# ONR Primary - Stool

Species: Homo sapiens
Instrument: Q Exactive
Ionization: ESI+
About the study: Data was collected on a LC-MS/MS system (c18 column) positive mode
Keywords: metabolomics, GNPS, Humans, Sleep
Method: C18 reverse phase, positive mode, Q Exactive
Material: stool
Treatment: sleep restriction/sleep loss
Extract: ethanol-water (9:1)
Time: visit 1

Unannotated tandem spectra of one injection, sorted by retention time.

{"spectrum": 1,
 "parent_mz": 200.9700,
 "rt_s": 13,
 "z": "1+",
 "peak_list": [[190.9886,100],[162.9937,26],[134.9988,22],[200.9728,15],[153.0093,12],[191.9895,12],[172.9779,8],[141.1021,4],[84.9598,3],[163.9943,3],[135.9993,2]]}

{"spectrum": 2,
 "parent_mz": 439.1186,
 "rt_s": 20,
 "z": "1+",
 "peak_list": [[96.9220,100],[277.0896,66],[406.2821,22],[79.9389,15],[59.9230,14],[64.0347,13]]}

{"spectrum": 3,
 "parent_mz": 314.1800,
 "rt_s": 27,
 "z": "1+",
 "peak_list": [[84.0810,100],[70.0654,73],[86.0603,67],[136.0611,67],[162.8938,64],[279.1652,60],[150.0909,57],[109.1467,53],[79.9992,48]]}

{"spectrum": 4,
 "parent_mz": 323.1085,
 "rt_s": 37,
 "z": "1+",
 "peak_list": [[323.1111,100],[152.1152,7]]}

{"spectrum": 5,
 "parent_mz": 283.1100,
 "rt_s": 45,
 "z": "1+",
 "peak_list": [[70.0656,100],[104.9546,89],[68.9578,89],[57.8929,76]]}

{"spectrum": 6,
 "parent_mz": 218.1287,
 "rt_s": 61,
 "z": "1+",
 "peak_list": [[218.1297,100],[172.1333,30],[194.9442,18],[130.0648,18],[62.0604,17],[95.0603,11]]}

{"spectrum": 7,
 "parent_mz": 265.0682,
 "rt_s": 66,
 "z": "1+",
 "peak_list": [[265.0682,100],[165.1025,43]]}

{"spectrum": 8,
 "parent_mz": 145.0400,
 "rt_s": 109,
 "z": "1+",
 "peak_list": [[122.0191,100],[84.9597,29],[97.0076,11],[121.9658,5],[102.9699,4],[117.0696,3],[118.0649,3],[104.0087,2]]}

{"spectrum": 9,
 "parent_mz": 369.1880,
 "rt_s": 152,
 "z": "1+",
 "peak_list": [[369.1881,100],[179.1064,6],[351.1784,5],[121.0649,4],[164.0663,3],[102.8888,3]]}

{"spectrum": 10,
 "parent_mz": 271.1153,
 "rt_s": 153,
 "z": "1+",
 "peak_list": [[271.1140,100],[70.0655,21],[119.0491,9],[168.8575,9],[112.0862,9]]}

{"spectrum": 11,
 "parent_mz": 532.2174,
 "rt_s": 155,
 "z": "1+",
 "peak_list": [[473.1434,100],[275.0912,31],[532.2166,28],[342.1082,10],[237.0904,10],[297.1092,9],[231.0647,8],[474.1459,8],[152.8042,6],[305.2464,6],[176.0297,6],[135.9701,6],[107.0443,6],[104.0204,5],[96.9193,5]]}

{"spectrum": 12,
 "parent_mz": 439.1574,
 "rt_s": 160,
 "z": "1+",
 "peak_list": [[439.1541,100],[316.1550,39],[124.0758,6],[74.0910,5]]}

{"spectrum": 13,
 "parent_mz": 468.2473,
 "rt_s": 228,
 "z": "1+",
 "peak_list": [[344.1731,100],[343.1652,34],[468.2486,27],[285.1593,21],[345.1766,8],[164.0706,6],[271.1443,5],[316.1177,5],[225.1386,4],[180.1014,4],[110.0711,3],[212.1304,3],[211.1237,3],[283.1433,2]]}

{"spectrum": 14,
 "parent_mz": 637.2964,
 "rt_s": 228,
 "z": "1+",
 "peak_list": [[224.0657,100],[345.1543,62],[512.2135,51],[388.1339,40],[389.1427,37],[212.0660,33],[468.2235,30],[329.1245,10],[180.1025,10],[347.1346,8],[362.4031,7],[387.1292,7],[344.1446,7],[262.8955,6],[120.9100,5]]}

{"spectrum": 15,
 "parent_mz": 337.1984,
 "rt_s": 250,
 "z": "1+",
 "peak_list": [[337.1983,100],[55.0546,3],[291.1564,3],[129.0706,3],[227.1431,3],[74.9202,2],[135.0812,2],[136.8665,2]]}

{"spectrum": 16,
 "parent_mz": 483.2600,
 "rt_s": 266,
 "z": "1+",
 "peak_list": [[483.2546,100],[289.1550,14],[267.1180,10],[153.0544,10],[359.1591,10],[180.1020,8],[307.9771,8],[394.2135,7],[82.8842,4]]}

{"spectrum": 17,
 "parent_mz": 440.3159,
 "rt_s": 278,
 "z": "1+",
 "peak_list": [[440.3161,100],[126.0913,3],[83.0855,3],[422.3089,2],[124.0758,2],[180.1019,2],[381.4225,1],[95.0860,1],[55.0546,1],[109.1010,1],[93.0701,1],[149.1511,1],[292.2756,1]]}

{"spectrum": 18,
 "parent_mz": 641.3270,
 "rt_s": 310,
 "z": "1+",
 "peak_list": [[224.0659,100],[337.1501,54],[212.0659,42],[315.1686,24],[349.1499,11],[338.1542,4],[225.0697,3],[502.5897,3],[445.9839,3],[244.2999,3]]}

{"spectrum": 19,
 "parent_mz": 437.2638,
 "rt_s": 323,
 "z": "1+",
 "peak_list": [[437.2600,100],[95.0853,11],[363.3008,9],[109.1007,6],[157.1012,6],[147.1165,5],[53.0224,4],[76.9105,4],[101.9870,4]]}

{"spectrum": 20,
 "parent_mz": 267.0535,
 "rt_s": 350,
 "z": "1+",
 "peak_list": [[197.0118,100],[215.0231,40],[105.0335,34],[267.0552,20],[179.0016,8],[214.9838,7],[71.0855,5],[81.0700,5],[56.9654,5],[225.0188,5],[258.0761,4]]}

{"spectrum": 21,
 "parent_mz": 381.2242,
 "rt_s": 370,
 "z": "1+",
 "peak_list": [[381.2223,100],[155.0102,20],[308.1753,6],[254.8197,5]]}

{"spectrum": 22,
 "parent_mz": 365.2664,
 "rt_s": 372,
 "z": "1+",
 "peak_list": [[365.2670,100],[143.8868,8],[220.9104,7],[302.3180,7],[95.0039,7]]}

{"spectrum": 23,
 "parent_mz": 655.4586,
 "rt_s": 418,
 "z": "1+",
 "peak_list": [[337.1821,100],[355.1931,59],[335.1661,21],[338.1854,7],[336.1829,6],[356.1960,4],[353.1759,4],[373.2030,3],[333.1504,3],[354.1989,3],[378.2080,2]]}

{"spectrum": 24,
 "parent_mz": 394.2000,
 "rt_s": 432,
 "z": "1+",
 "peak_list": [[371.1877,100],[353.1769,33],[351.1617,11],[372.1913,11],[369.1728,9],[370.1915,3],[89.0596,2]]}

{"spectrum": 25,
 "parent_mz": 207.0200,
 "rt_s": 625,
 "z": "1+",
 "peak_list": [[115.9641,100],[133.9746,35],[184.0024,11],[133.9838,6],[93.0631,5],[51.9949,5]]}
